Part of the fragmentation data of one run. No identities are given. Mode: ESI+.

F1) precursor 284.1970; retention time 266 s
MZ=130.064 ab=6
MZ=144.038 ab=4
MZ=158.059 ab=9
MZ=159.067 ab=100
MZ=160.075 ab=19
MZ=161.076 ab=5
MZ=172.075 ab=37
MZ=173.083 ab=3
MZ=175.063 ab=12
MZ=183.064 ab=3
MZ=184.075 ab=21
MZ=185.081 ab=9
MZ=186.083 ab=7
MZ=198.091 ab=32
MZ=199.096 ab=2
MZ=200.110 ab=4
MZ=212.106 ab=2
MZ=242.150 ab=2

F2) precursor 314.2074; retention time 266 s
MZ=144.046 ab=9
MZ=146.026 ab=9
MZ=158.056 ab=13
MZ=159.067 ab=46
MZ=160.072 ab=18
MZ=162.059 ab=10
MZ=172.074 ab=43
MZ=173.076 ab=10
MZ=174.056 ab=14
MZ=175.064 ab=34
MZ=184.077 ab=23
MZ=188.069 ab=9
MZ=198.092 ab=19
MZ=202.084 ab=8
MZ=212.111 ab=17
MZ=216.101 ab=15
MZ=296.202 ab=14
MZ=314.211 ab=100

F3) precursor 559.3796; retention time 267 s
MZ=159.064 ab=4
MZ=171.139 ab=3
MZ=186.051 ab=3
MZ=227.127 ab=3
MZ=243.214 ab=3
MZ=259.893 ab=4
MZ=270.187 ab=38
MZ=271.187 ab=6
MZ=271.985 ab=3
MZ=272.200 ab=100
MZ=273.203 ab=11
MZ=274.192 ab=5
MZ=284.200 ab=13
MZ=285.204 ab=14
MZ=286.200 ab=6
MZ=288.196 ab=70
MZ=289.201 ab=12
MZ=341.037 ab=3

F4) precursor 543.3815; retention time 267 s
MZ=270.184 ab=28
MZ=271.189 ab=5
MZ=272.201 ab=100
MZ=273.204 ab=14

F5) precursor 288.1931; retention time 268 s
MZ=147.067 ab=2
MZ=158.060 ab=4
MZ=159.068 ab=31
MZ=160.071 ab=3
MZ=162.054 ab=8
MZ=163.057 ab=1
MZ=172.076 ab=8
MZ=173.082 ab=2
MZ=175.063 ab=11
MZ=176.070 ab=1
MZ=186.091 ab=8
MZ=187.094 ab=1
MZ=188.072 ab=3
MZ=200.108 ab=1
MZ=214.124 ab=1
MZ=270.184 ab=3
MZ=286.211 ab=6
MZ=288.197 ab=100

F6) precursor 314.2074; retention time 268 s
MZ=158.062 ab=15
MZ=159.066 ab=93
MZ=160.071 ab=11
MZ=162.056 ab=20
MZ=172.076 ab=50
MZ=173.078 ab=14
MZ=174.057 ab=8
MZ=175.063 ab=21
MZ=176.072 ab=18
MZ=183.071 ab=12
MZ=184.079 ab=11
MZ=186.091 ab=10
MZ=189.078 ab=7
MZ=198.090 ab=18
MZ=212.109 ab=16
MZ=216.102 ab=10
MZ=296.200 ab=17
MZ=314.211 ab=100

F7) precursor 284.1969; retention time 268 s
MZ=146.056 ab=7
MZ=159.068 ab=100
MZ=160.072 ab=6
MZ=162.055 ab=11
MZ=172.075 ab=49
MZ=174.055 ab=11
MZ=175.062 ab=22
MZ=184.076 ab=18
MZ=185.081 ab=9
MZ=186.062 ab=12
MZ=188.074 ab=6
MZ=198.094 ab=13
MZ=199.094 ab=4
MZ=200.104 ab=4
MZ=202.080 ab=6
MZ=248.943 ab=4
MZ=270.185 ab=8
MZ=284.200 ab=97

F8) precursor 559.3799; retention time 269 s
MZ=159.067 ab=3
MZ=185.079 ab=2
MZ=237.080 ab=2
MZ=245.127 ab=2
MZ=260.160 ab=4
MZ=263.129 ab=2
MZ=270.187 ab=7
MZ=271.180 ab=3
MZ=272.199 ab=100
MZ=273.203 ab=16
MZ=274.045 ab=2
MZ=274.182 ab=4
MZ=286.215 ab=5
MZ=287.221 ab=5
MZ=288.195 ab=77
MZ=289.202 ab=16
MZ=300.206 ab=2
MZ=509.803 ab=3

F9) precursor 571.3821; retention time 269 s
MZ=160.075 ab=5
MZ=217.134 ab=4
MZ=265.149 ab=6
MZ=272.201 ab=25
MZ=273.206 ab=8
MZ=284.201 ab=24
MZ=286.202 ab=10
MZ=287.215 ab=4
MZ=288.193 ab=100
MZ=289.204 ab=12
MZ=298.215 ab=44
MZ=299.211 ab=16
MZ=310.837 ab=4
MZ=385.243 ab=6
MZ=393.228 ab=6
MZ=397.842 ab=5
MZ=478.521 ab=5
MZ=490.841 ab=6

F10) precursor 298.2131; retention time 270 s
MZ=158.057 ab=3
MZ=159.066 ab=33
MZ=160.073 ab=6
MZ=172.076 ab=39
MZ=173.080 ab=9
MZ=174.056 ab=1
MZ=175.063 ab=1
MZ=184.075 ab=2
MZ=185.088 ab=1
MZ=186.090 ab=3
MZ=187.089 ab=1
MZ=198.093 ab=2
MZ=199.098 ab=1
MZ=210.108 ab=1
MZ=212.105 ab=2
MZ=214.120 ab=2
MZ=296.203 ab=3
MZ=298.217 ab=100

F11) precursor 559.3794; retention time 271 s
MZ=260.170 ab=7
MZ=263.144 ab=9
MZ=264.144 ab=6
MZ=270.181 ab=14
MZ=272.198 ab=53
MZ=273.205 ab=22
MZ=273.919 ab=5
MZ=274.195 ab=11
MZ=287.221 ab=6
MZ=288.199 ab=100
MZ=289.206 ab=12
MZ=316.176 ab=6
MZ=331.175 ab=8
MZ=370.867 ab=8
MZ=388.729 ab=7
MZ=408.182 ab=7
MZ=414.140 ab=8
MZ=505.094 ab=7

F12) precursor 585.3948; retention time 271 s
MZ=144.015 ab=5
MZ=151.037 ab=4
MZ=159.069 ab=4
MZ=212.101 ab=4
MZ=214.027 ab=4
MZ=272.209 ab=5
MZ=286.211 ab=4
MZ=288.195 ab=47
MZ=289.196 ab=8
MZ=296.192 ab=8
MZ=298.216 ab=100
MZ=299.223 ab=19
MZ=300.198 ab=6
MZ=307.029 ab=4
MZ=312.199 ab=4
MZ=314.212 ab=6
MZ=333.976 ab=4
MZ=409.754 ab=5

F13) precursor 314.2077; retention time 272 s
MZ=132.045 ab=6
MZ=146.057 ab=5
MZ=158.058 ab=16
MZ=159.068 ab=78
MZ=160.073 ab=13
MZ=162.054 ab=6
MZ=172.076 ab=50
MZ=174.055 ab=5
MZ=175.063 ab=19
MZ=176.071 ab=6
MZ=184.075 ab=11
MZ=186.089 ab=7
MZ=188.071 ab=10
MZ=198.093 ab=9
MZ=212.106 ab=7
MZ=216.099 ab=12
MZ=296.198 ab=11
MZ=314.211 ab=100

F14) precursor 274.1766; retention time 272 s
MZ=146.060 ab=4
MZ=147.066 ab=6
MZ=159.066 ab=27
MZ=160.065 ab=2
MZ=172.077 ab=11
MZ=173.081 ab=3
MZ=174.053 ab=1
MZ=175.063 ab=34
MZ=176.068 ab=7
MZ=179.118 ab=2
MZ=186.055 ab=8
MZ=187.057 ab=2
MZ=188.070 ab=11
MZ=189.081 ab=2
MZ=200.105 ab=1
MZ=202.087 ab=2
MZ=272.199 ab=62
MZ=274.180 ab=100

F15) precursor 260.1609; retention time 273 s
MZ=107.084 ab=10
MZ=146.059 ab=36
MZ=147.068 ab=28
MZ=159.060 ab=8
MZ=162.056 ab=13
MZ=173.104 ab=14
MZ=175.061 ab=100
MZ=176.063 ab=39
MZ=187.061 ab=10
MZ=188.073 ab=50
MZ=188.179 ab=8
MZ=189.081 ab=11
MZ=189.186 ab=13
MZ=190.081 ab=14
MZ=200.069 ab=14
MZ=202.081 ab=15
MZ=258.146 ab=17

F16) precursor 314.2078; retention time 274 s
MZ=130.067 ab=10
MZ=146.060 ab=7
MZ=158.058 ab=22
MZ=159.067 ab=73
MZ=160.073 ab=12
MZ=162.053 ab=11
MZ=172.075 ab=51
MZ=173.081 ab=9
MZ=174.057 ab=12
MZ=175.064 ab=14
MZ=176.070 ab=8
MZ=183.068 ab=7
MZ=184.076 ab=17
MZ=198.089 ab=8
MZ=216.102 ab=8
MZ=226.120 ab=7
MZ=296.200 ab=14
MZ=314.212 ab=100

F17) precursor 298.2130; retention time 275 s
MZ=130.065 ab=1
MZ=146.054 ab=2
MZ=158.063 ab=1
MZ=159.067 ab=41
MZ=160.071 ab=6
MZ=172.075 ab=40
MZ=173.080 ab=8
MZ=174.061 ab=1
MZ=183.068 ab=1
MZ=184.076 ab=8
MZ=185.083 ab=2
MZ=186.087 ab=5
MZ=196.074 ab=1
MZ=198.090 ab=6
MZ=212.105 ab=2
MZ=228.139 ab=2
MZ=296.200 ab=4
MZ=298.217 ab=100

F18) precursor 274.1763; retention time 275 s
MZ=146.063 ab=11
MZ=147.066 ab=11
MZ=148.067 ab=4
MZ=158.061 ab=4
MZ=159.069 ab=28
MZ=160.071 ab=8
MZ=171.120 ab=3
MZ=172.077 ab=8
MZ=173.084 ab=4
MZ=174.055 ab=7
MZ=175.060 ab=72
MZ=176.065 ab=15
MZ=186.053 ab=37
MZ=188.069 ab=18
MZ=202.087 ab=3
MZ=229.147 ab=3
MZ=271.183 ab=3
MZ=272.199 ab=100

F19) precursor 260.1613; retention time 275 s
MZ=77.040 ab=2
MZ=86.098 ab=3
MZ=104.046 ab=5
MZ=146.060 ab=5
MZ=147.066 ab=9
MZ=151.076 ab=2
MZ=159.068 ab=3
MZ=175.063 ab=32
MZ=176.070 ab=2
MZ=186.057 ab=6
MZ=187.098 ab=3
MZ=188.074 ab=9
MZ=189.087 ab=4
MZ=201.080 ab=3
MZ=202.084 ab=3
MZ=248.049 ab=2
MZ=258.149 ab=4
MZ=260.165 ab=100

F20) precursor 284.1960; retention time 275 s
MZ=146.062 ab=14
MZ=147.064 ab=16
MZ=159.068 ab=45
MZ=162.054 ab=8
MZ=172.076 ab=74
MZ=173.085 ab=16
MZ=174.053 ab=9
MZ=175.063 ab=85
MZ=176.071 ab=11
MZ=177.892 ab=9
MZ=184.075 ab=49
MZ=185.081 ab=33
MZ=186.058 ab=77
MZ=188.074 ab=21
MZ=198.090 ab=17
MZ=200.071 ab=10
MZ=201.080 ab=11
MZ=284.199 ab=100

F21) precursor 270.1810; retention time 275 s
MZ=145.050 ab=18
MZ=147.052 ab=13
MZ=159.069 ab=100
MZ=168.078 ab=21
MZ=172.074 ab=78
MZ=173.081 ab=18
MZ=175.055 ab=27
MZ=184.073 ab=19
MZ=185.093 ab=12
MZ=186.055 ab=52
MZ=188.067 ab=13
MZ=188.975 ab=9
MZ=194.047 ab=19
MZ=200.075 ab=14
MZ=204.083 ab=13
MZ=214.120 ab=10
MZ=216.107 ab=11
MZ=270.184 ab=58

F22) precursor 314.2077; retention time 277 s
MZ=158.059 ab=28
MZ=159.067 ab=50
MZ=160.073 ab=10
MZ=162.053 ab=11
MZ=172.075 ab=41
MZ=173.084 ab=10
MZ=174.054 ab=7
MZ=175.062 ab=20
MZ=176.069 ab=7
MZ=184.078 ab=11
MZ=186.093 ab=6
MZ=188.070 ab=9
MZ=198.089 ab=13
MZ=210.094 ab=7
MZ=216.103 ab=15
MZ=225.040 ab=11
MZ=296.198 ab=14
MZ=314.211 ab=100

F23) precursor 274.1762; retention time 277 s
MZ=130.088 ab=5
MZ=146.058 ab=11
MZ=147.066 ab=18
MZ=159.068 ab=29
MZ=172.075 ab=25
MZ=173.070 ab=11
MZ=174.053 ab=8
MZ=175.063 ab=100
MZ=176.066 ab=14
MZ=186.058 ab=29
MZ=187.054 ab=9
MZ=188.074 ab=22
MZ=189.075 ab=11
MZ=199.064 ab=6
MZ=202.089 ab=8
MZ=214.120 ab=7
MZ=261.107 ab=6
MZ=272.198 ab=68

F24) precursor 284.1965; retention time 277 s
MZ=146.060 ab=18
MZ=147.064 ab=15
MZ=159.066 ab=80
MZ=172.076 ab=40
MZ=174.051 ab=25
MZ=175.061 ab=100
MZ=176.068 ab=10
MZ=184.076 ab=48
MZ=185.081 ab=28
MZ=186.057 ab=62
MZ=187.055 ab=13
MZ=188.072 ab=17
MZ=189.074 ab=13
MZ=198.088 ab=8
MZ=200.071 ab=12
MZ=214.114 ab=8
MZ=216.107 ab=8
MZ=284.198 ab=74

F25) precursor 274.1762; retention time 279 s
MZ=130.073 ab=2
MZ=146.062 ab=2
MZ=147.067 ab=6
MZ=151.045 ab=2
MZ=154.020 ab=2
MZ=159.066 ab=5
MZ=160.070 ab=3
MZ=162.049 ab=2
MZ=173.066 ab=1
MZ=175.060 ab=28
MZ=176.069 ab=5
MZ=186.057 ab=7
MZ=188.071 ab=7
MZ=189.072 ab=3
MZ=206.045 ab=1
MZ=246.105 ab=2
MZ=272.197 ab=24
MZ=274.180 ab=100

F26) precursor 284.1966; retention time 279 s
MZ=146.062 ab=11
MZ=158.061 ab=6
MZ=159.066 ab=54
MZ=160.076 ab=8
MZ=168.083 ab=10
MZ=172.076 ab=61
MZ=173.082 ab=16
MZ=174.065 ab=6
MZ=175.062 ab=33
MZ=176.068 ab=6
MZ=184.074 ab=49
MZ=185.081 ab=24
MZ=186.057 ab=41
MZ=188.069 ab=11
MZ=189.077 ab=4
MZ=198.092 ab=7
MZ=199.090 ab=6
MZ=284.199 ab=100

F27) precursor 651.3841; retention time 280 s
MZ=109.099 ab=10
MZ=111.119 ab=11
MZ=129.057 ab=10
MZ=135.119 ab=12
MZ=136.122 ab=18
MZ=142.056 ab=10
MZ=147.068 ab=13
MZ=153.126 ab=93
MZ=154.123 ab=10
MZ=163.056 ab=10
MZ=171.137 ab=100
MZ=175.106 ab=16
MZ=213.098 ab=13
MZ=214.082 ab=11
MZ=217.021 ab=11
MZ=306.269 ab=10
MZ=323.654 ab=12
MZ=465.091 ab=10

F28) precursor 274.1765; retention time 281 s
MZ=133.056 ab=3
MZ=146.096 ab=2
MZ=147.066 ab=7
MZ=159.066 ab=9
MZ=160.075 ab=4
MZ=161.076 ab=2
MZ=172.074 ab=3
MZ=175.062 ab=25
MZ=176.069 ab=2
MZ=186.054 ab=15
MZ=188.067 ab=14
MZ=200.096 ab=2
MZ=202.084 ab=6
MZ=230.114 ab=4
MZ=258.118 ab=2
MZ=269.914 ab=2
MZ=272.195 ab=24
MZ=274.180 ab=100

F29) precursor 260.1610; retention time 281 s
MZ=105.030 ab=5
MZ=118.061 ab=5
MZ=130.059 ab=3
MZ=133.049 ab=4
MZ=146.060 ab=6
MZ=148.070 ab=4
MZ=152.907 ab=5
MZ=155.074 ab=3
MZ=174.053 ab=9
MZ=175.064 ab=53
MZ=176.065 ab=14
MZ=178.062 ab=4
MZ=186.065 ab=5
MZ=187.061 ab=4
MZ=188.065 ab=3
MZ=189.075 ab=3
MZ=252.952 ab=3
MZ=260.164 ab=100

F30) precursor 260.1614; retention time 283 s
MZ=104.052 ab=9
MZ=117.048 ab=7
MZ=118.064 ab=9
MZ=146.060 ab=6
MZ=147.069 ab=23
MZ=159.060 ab=8
MZ=161.052 ab=9
MZ=174.053 ab=6
MZ=175.064 ab=100
MZ=176.072 ab=18
MZ=188.070 ab=22
MZ=189.080 ab=16
MZ=193.018 ab=8
MZ=200.069 ab=8
MZ=207.025 ab=9
MZ=230.114 ab=6
MZ=258.154 ab=20

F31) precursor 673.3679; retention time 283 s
MZ=171.055 ab=11
MZ=211.127 ab=25
MZ=227.107 ab=12
MZ=295.174 ab=11
MZ=302.211 ab=11
MZ=313.100 ab=12
MZ=314.240 ab=10
MZ=315.108 ab=45
MZ=333.118 ab=11
MZ=357.185 ab=25
MZ=358.174 ab=16
MZ=373.215 ab=11
MZ=381.261 ab=100
MZ=382.255 ab=17
MZ=458.857 ab=10
MZ=503.241 ab=28
MZ=624.459 ab=10
MZ=673.375 ab=90

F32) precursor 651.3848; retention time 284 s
MZ=69.067 ab=7
MZ=83.085 ab=7
MZ=85.025 ab=9
MZ=111.045 ab=11
MZ=129.053 ab=8
MZ=135.115 ab=30
MZ=153.127 ab=100
MZ=154.126 ab=12
MZ=171.072 ab=7
MZ=171.138 ab=75
MZ=172.144 ab=16
MZ=213.079 ab=10
MZ=239.095 ab=18
MZ=257.100 ab=7
MZ=275.111 ab=18
MZ=288.183 ab=10
MZ=378.987 ab=9
MZ=550.084 ab=21

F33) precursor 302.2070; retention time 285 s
MZ=132.036 ab=3
MZ=146.056 ab=6
MZ=159.069 ab=32
MZ=160.066 ab=7
MZ=161.076 ab=3
MZ=162.054 ab=7
MZ=163.054 ab=4
MZ=172.075 ab=12
MZ=173.082 ab=6
MZ=175.064 ab=27
MZ=176.067 ab=4
MZ=186.087 ab=10
MZ=188.065 ab=4
MZ=191.049 ab=3
MZ=202.075 ab=5
MZ=299.220 ab=6
MZ=300.230 ab=45
MZ=302.211 ab=100

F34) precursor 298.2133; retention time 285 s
MZ=146.054 ab=2
MZ=158.057 ab=2
MZ=159.068 ab=34
MZ=160.072 ab=5
MZ=172.075 ab=27
MZ=173.079 ab=7
MZ=175.057 ab=4
MZ=176.066 ab=2
MZ=184.076 ab=10
MZ=185.086 ab=3
MZ=186.087 ab=2
MZ=196.072 ab=2
MZ=198.087 ab=2
MZ=200.100 ab=7
MZ=211.080 ab=2
MZ=224.111 ab=2
MZ=296.202 ab=12
MZ=298.216 ab=100

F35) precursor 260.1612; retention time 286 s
MZ=146.061 ab=4
MZ=147.069 ab=5
MZ=149.069 ab=4
MZ=159.065 ab=5
MZ=172.082 ab=4
MZ=175.061 ab=51
MZ=176.065 ab=3
MZ=186.060 ab=9
MZ=187.058 ab=5
MZ=188.070 ab=15
MZ=189.080 ab=3
MZ=236.139 ab=3
MZ=258.142 ab=6
MZ=260.165 ab=100

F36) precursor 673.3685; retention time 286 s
MZ=143.015 ab=9
MZ=153.057 ab=7
MZ=166.986 ab=8
MZ=211.135 ab=16
MZ=263.099 ab=6
MZ=266.043 ab=6
MZ=275.112 ab=7
MZ=288.208 ab=9
MZ=315.102 ab=33
MZ=333.108 ab=11
MZ=371.247 ab=6
MZ=381.258 ab=37
MZ=456.906 ab=12
MZ=503.241 ab=24
MZ=527.312 ab=9
MZ=528.323 ab=9
MZ=538.164 ab=5
MZ=673.372 ab=100

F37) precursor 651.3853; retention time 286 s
MZ=95.086 ab=6
MZ=97.063 ab=6
MZ=109.099 ab=6
MZ=111.067 ab=5
MZ=111.119 ab=10
MZ=127.038 ab=5
MZ=135.112 ab=20
MZ=139.033 ab=9
MZ=153.056 ab=14
MZ=153.128 ab=100
MZ=154.129 ab=6
MZ=171.136 ab=59
MZ=189.151 ab=17
MZ=239.092 ab=12
MZ=260.108 ab=6
MZ=275.112 ab=8
MZ=293.122 ab=9
MZ=304.086 ab=8

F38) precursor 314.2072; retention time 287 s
MZ=146.059 ab=10
MZ=158.057 ab=6
MZ=159.068 ab=48
MZ=160.073 ab=11
MZ=172.075 ab=26
MZ=174.056 ab=5
MZ=175.063 ab=47
MZ=176.070 ab=5
MZ=184.075 ab=3
MZ=186.062 ab=5
MZ=188.070 ab=13
MZ=198.096 ab=3
MZ=202.080 ab=4
MZ=203.090 ab=4
MZ=216.100 ab=3
MZ=296.201 ab=7
MZ=312.232 ab=36
MZ=314.211 ab=100

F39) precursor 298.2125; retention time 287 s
MZ=146.057 ab=10
MZ=147.065 ab=6
MZ=158.057 ab=4
MZ=159.070 ab=52
MZ=160.066 ab=5
MZ=172.076 ab=53
MZ=173.080 ab=11
MZ=174.054 ab=16
MZ=175.061 ab=18
MZ=184.078 ab=17
MZ=185.080 ab=6
MZ=186.084 ab=10
MZ=188.063 ab=6
MZ=196.077 ab=5
MZ=198.079 ab=6
MZ=216.101 ab=5
MZ=296.198 ab=6
MZ=298.216 ab=100

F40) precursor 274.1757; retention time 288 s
MZ=92.059 ab=10
MZ=140.042 ab=10
MZ=146.061 ab=11
MZ=147.070 ab=18
MZ=154.012 ab=8
MZ=158.061 ab=9
MZ=163.056 ab=8
MZ=172.077 ab=8
MZ=174.070 ab=9
MZ=175.063 ab=100
MZ=176.065 ab=21
MZ=177.034 ab=10
MZ=186.056 ab=18
MZ=187.057 ab=10
MZ=188.070 ab=17
MZ=189.074 ab=29
MZ=214.106 ab=10
MZ=272.197 ab=96

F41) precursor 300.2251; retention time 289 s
MZ=130.059 ab=3
MZ=145.050 ab=4
MZ=146.059 ab=6
MZ=158.065 ab=3
MZ=159.067 ab=100
MZ=160.066 ab=13
MZ=168.078 ab=4
MZ=172.076 ab=73
MZ=173.080 ab=12
MZ=174.055 ab=7
MZ=175.065 ab=12
MZ=176.068 ab=6
MZ=184.074 ab=23
MZ=185.083 ab=6
MZ=186.087 ab=7
MZ=189.071 ab=3
MZ=198.088 ab=4
MZ=298.215 ab=80

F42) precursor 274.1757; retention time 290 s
MZ=146.055 ab=11
MZ=147.066 ab=6
MZ=154.012 ab=4
MZ=169.044 ab=3
MZ=172.071 ab=6
MZ=174.053 ab=8
MZ=175.061 ab=52
MZ=176.058 ab=8
MZ=185.061 ab=3
MZ=186.056 ab=6
MZ=188.070 ab=8
MZ=191.013 ab=3
MZ=203.091 ab=3
MZ=204.074 ab=3
MZ=217.096 ab=3
MZ=271.897 ab=5
MZ=272.199 ab=30
MZ=274.179 ab=100

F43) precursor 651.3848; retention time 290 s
MZ=71.047 ab=9
MZ=85.028 ab=8
MZ=93.065 ab=11
MZ=97.067 ab=7
MZ=111.041 ab=10
MZ=112.082 ab=9
MZ=129.055 ab=10
MZ=135.116 ab=33
MZ=149.135 ab=8
MZ=153.056 ab=10
MZ=153.128 ab=55
MZ=171.139 ab=100
MZ=195.069 ab=7
MZ=239.096 ab=24
MZ=257.115 ab=8
MZ=275.113 ab=24
MZ=550.115 ab=10
MZ=551.111 ab=7

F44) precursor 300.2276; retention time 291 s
MZ=132.078 ab=3
MZ=159.067 ab=100
MZ=160.074 ab=14
MZ=168.079 ab=3
MZ=172.075 ab=79
MZ=173.083 ab=22
MZ=174.056 ab=3
MZ=175.063 ab=3
MZ=176.075 ab=2
MZ=183.065 ab=2
MZ=184.076 ab=31
MZ=185.084 ab=18
MZ=186.087 ab=10
MZ=187.093 ab=3
MZ=188.071 ab=5
MZ=198.093 ab=3
MZ=200.111 ab=2
MZ=298.216 ab=59

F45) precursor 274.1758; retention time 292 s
MZ=119.070 ab=4
MZ=130.059 ab=4
MZ=133.056 ab=4
MZ=146.063 ab=6
MZ=147.059 ab=8
MZ=159.068 ab=21
MZ=160.075 ab=11
MZ=172.074 ab=6
MZ=173.079 ab=3
MZ=175.061 ab=34
MZ=176.066 ab=12
MZ=177.077 ab=3
MZ=186.055 ab=4
MZ=188.071 ab=25
MZ=202.080 ab=4
MZ=244.130 ab=4
MZ=272.194 ab=16
MZ=274.179 ab=100

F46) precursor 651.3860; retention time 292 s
MZ=97.064 ab=6
MZ=111.114 ab=11
MZ=126.049 ab=6
MZ=135.115 ab=58
MZ=147.060 ab=7
MZ=153.061 ab=9
MZ=153.127 ab=100
MZ=154.134 ab=10
MZ=171.139 ab=82
MZ=172.136 ab=9
MZ=189.148 ab=25
MZ=193.075 ab=7
MZ=231.044 ab=6
MZ=239.093 ab=16
MZ=275.112 ab=6
MZ=294.133 ab=6
MZ=341.273 ab=6
MZ=408.297 ab=6

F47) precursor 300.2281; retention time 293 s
MZ=120.039 ab=2
MZ=130.067 ab=4
MZ=158.063 ab=2
MZ=159.068 ab=100
MZ=160.075 ab=10
MZ=168.081 ab=5
MZ=172.075 ab=56
MZ=173.083 ab=11
MZ=175.060 ab=6
MZ=184.078 ab=20
MZ=185.082 ab=10
MZ=186.090 ab=8
MZ=198.089 ab=7
MZ=214.120 ab=4
MZ=298.218 ab=55

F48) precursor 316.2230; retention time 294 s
MZ=146.059 ab=8
MZ=147.068 ab=5
MZ=158.060 ab=5
MZ=159.067 ab=51
MZ=160.069 ab=14
MZ=162.057 ab=12
MZ=172.075 ab=15
MZ=174.058 ab=10
MZ=175.062 ab=40
MZ=176.063 ab=14
MZ=184.075 ab=6
MZ=186.086 ab=17
MZ=188.071 ab=17
MZ=189.077 ab=6
MZ=198.092 ab=7
MZ=202.089 ab=8
MZ=298.215 ab=5
MZ=314.212 ab=100

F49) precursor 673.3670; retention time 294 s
MZ=169.036 ab=8
MZ=187.056 ab=7
MZ=195.025 ab=6
MZ=211.129 ab=27
MZ=212.136 ab=6
MZ=315.107 ab=46
MZ=316.110 ab=23
MZ=317.115 ab=6
MZ=333.114 ab=11
MZ=357.188 ab=6
MZ=381.258 ab=59
MZ=382.258 ab=9
MZ=409.171 ab=7
MZ=503.246 ab=28
MZ=504.244 ab=8
MZ=527.321 ab=35
MZ=528.318 ab=10
MZ=673.377 ab=100

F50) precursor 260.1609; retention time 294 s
MZ=146.060 ab=25
MZ=147.071 ab=40
MZ=159.065 ab=11
MZ=162.065 ab=12
MZ=174.053 ab=17
MZ=175.061 ab=100
MZ=176.068 ab=21
MZ=176.956 ab=8
MZ=186.051 ab=35
MZ=188.071 ab=63
MZ=194.794 ab=17
MZ=201.080 ab=11
MZ=202.076 ab=34
MZ=258.153 ab=29

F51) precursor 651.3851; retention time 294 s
MZ=85.030 ab=3
MZ=97.063 ab=4
MZ=107.086 ab=3
MZ=109.100 ab=3
MZ=111.044 ab=6
MZ=111.115 ab=4
MZ=135.117 ab=20
MZ=153.058 ab=3
MZ=153.127 ab=100
MZ=154.129 ab=9
MZ=171.066 ab=4
MZ=171.139 ab=93
MZ=172.141 ab=14
MZ=189.149 ab=10
MZ=201.078 ab=3
MZ=239.090 ab=9
MZ=275.113 ab=7
MZ=293.124 ab=4

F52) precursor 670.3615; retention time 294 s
MZ=85.025 ab=24
MZ=153.123 ab=19
MZ=169.045 ab=16
MZ=171.134 ab=15
MZ=183.064 ab=21
MZ=211.128 ab=24
MZ=313.136 ab=33
MZ=315.110 ab=74
MZ=317.131 ab=30
MZ=349.148 ab=15
MZ=357.176 ab=20
MZ=373.155 ab=17
MZ=381.260 ab=100
MZ=409.168 ab=28
MZ=503.252 ab=28
MZ=504.242 ab=15
MZ=527.318 ab=53
MZ=537.217 ab=29

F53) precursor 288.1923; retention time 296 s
MZ=105.030 ab=3
MZ=119.071 ab=3
MZ=130.064 ab=3
MZ=146.061 ab=11
MZ=147.065 ab=16
MZ=174.056 ab=12
MZ=175.062 ab=100
MZ=176.068 ab=8
MZ=186.055 ab=56
MZ=187.056 ab=10
MZ=188.070 ab=23
MZ=189.080 ab=10
MZ=200.070 ab=6
MZ=201.075 ab=3
MZ=202.086 ab=4
MZ=214.086 ab=3
MZ=216.099 ab=4
MZ=286.180 ab=95

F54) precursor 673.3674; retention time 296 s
MZ=85.025 ab=8
MZ=111.045 ab=5
MZ=169.044 ab=11
MZ=227.099 ab=5
MZ=263.043 ab=8
MZ=288.184 ab=5
MZ=315.105 ab=50
MZ=316.113 ab=5
MZ=317.133 ab=6
MZ=323.135 ab=5
MZ=333.116 ab=5
MZ=336.123 ab=5
MZ=357.187 ab=14
MZ=381.261 ab=79
MZ=382.264 ab=17
MZ=503.244 ab=23
MZ=527.324 ab=7
MZ=673.377 ab=100

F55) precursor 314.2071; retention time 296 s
MZ=146.060 ab=21
MZ=159.067 ab=56
MZ=160.073 ab=5
MZ=162.054 ab=5
MZ=172.075 ab=29
MZ=174.050 ab=6
MZ=175.063 ab=58
MZ=176.067 ab=7
MZ=186.084 ab=11
MZ=188.071 ab=23
MZ=189.076 ab=5
MZ=190.081 ab=4
MZ=200.102 ab=4
MZ=202.090 ab=8
MZ=245.107 ab=5
MZ=298.217 ab=5
MZ=312.233 ab=52
MZ=314.211 ab=100

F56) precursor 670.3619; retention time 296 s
MZ=111.045 ab=24
MZ=111.119 ab=19
MZ=169.044 ab=61
MZ=171.139 ab=51
MZ=185.018 ab=44
MZ=203.026 ab=20
MZ=211.138 ab=31
MZ=286.175 ab=26
MZ=315.102 ab=100
MZ=333.102 ab=40
MZ=373.659 ab=23
MZ=381.258 ab=94
MZ=382.259 ab=30
MZ=392.099 ab=24
MZ=409.174 ab=20
MZ=503.242 ab=40
MZ=527.312 ab=91
MZ=537.221 ab=26

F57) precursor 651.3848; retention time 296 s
MZ=85.028 ab=6
MZ=97.065 ab=6
MZ=111.113 ab=5
MZ=129.050 ab=5
MZ=135.114 ab=17
MZ=147.064 ab=7
MZ=153.128 ab=90
MZ=154.130 ab=13
MZ=171.064 ab=10
MZ=171.137 ab=100
MZ=172.137 ab=8
MZ=189.147 ab=15
MZ=239.090 ab=5
MZ=257.098 ab=6
MZ=275.106 ab=7
MZ=292.943 ab=4
MZ=293.122 ab=6
MZ=341.264 ab=6

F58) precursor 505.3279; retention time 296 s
MZ=69.062 ab=7
MZ=95.080 ab=8
MZ=109.102 ab=7
MZ=111.079 ab=7
MZ=135.116 ab=14
MZ=136.118 ab=8
MZ=153.128 ab=100
MZ=154.123 ab=8
MZ=167.144 ab=7
MZ=171.137 ab=55
MZ=229.149 ab=7
MZ=235.122 ab=7
MZ=236.169 ab=7
MZ=273.171 ab=7
MZ=304.176 ab=7
MZ=312.751 ab=7
MZ=451.203 ab=8
MZ=503.362 ab=8

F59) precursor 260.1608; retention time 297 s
MZ=87.113 ab=4
MZ=131.064 ab=5
MZ=146.059 ab=7
MZ=147.071 ab=9
MZ=158.065 ab=4
MZ=159.064 ab=4
MZ=172.074 ab=3
MZ=175.061 ab=59
MZ=176.062 ab=2
MZ=186.060 ab=6
MZ=188.081 ab=5
MZ=190.081 ab=3
MZ=234.936 ab=3
MZ=258.134 ab=4
MZ=260.164 ab=100

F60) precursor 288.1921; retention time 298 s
MZ=120.045 ab=2
MZ=130.066 ab=2
MZ=133.049 ab=1
MZ=146.059 ab=8
MZ=147.067 ab=5
MZ=158.057 ab=1
MZ=159.068 ab=2
MZ=172.076 ab=3
MZ=175.063 ab=40
MZ=176.065 ab=5
MZ=186.055 ab=24
MZ=187.056 ab=3
MZ=188.070 ab=9
MZ=189.077 ab=2
MZ=200.074 ab=2
MZ=202.085 ab=2
MZ=286.181 ab=28
MZ=288.195 ab=100

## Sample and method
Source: Pseudomonas aeruginosa
Instrument: microTOF LC
Sample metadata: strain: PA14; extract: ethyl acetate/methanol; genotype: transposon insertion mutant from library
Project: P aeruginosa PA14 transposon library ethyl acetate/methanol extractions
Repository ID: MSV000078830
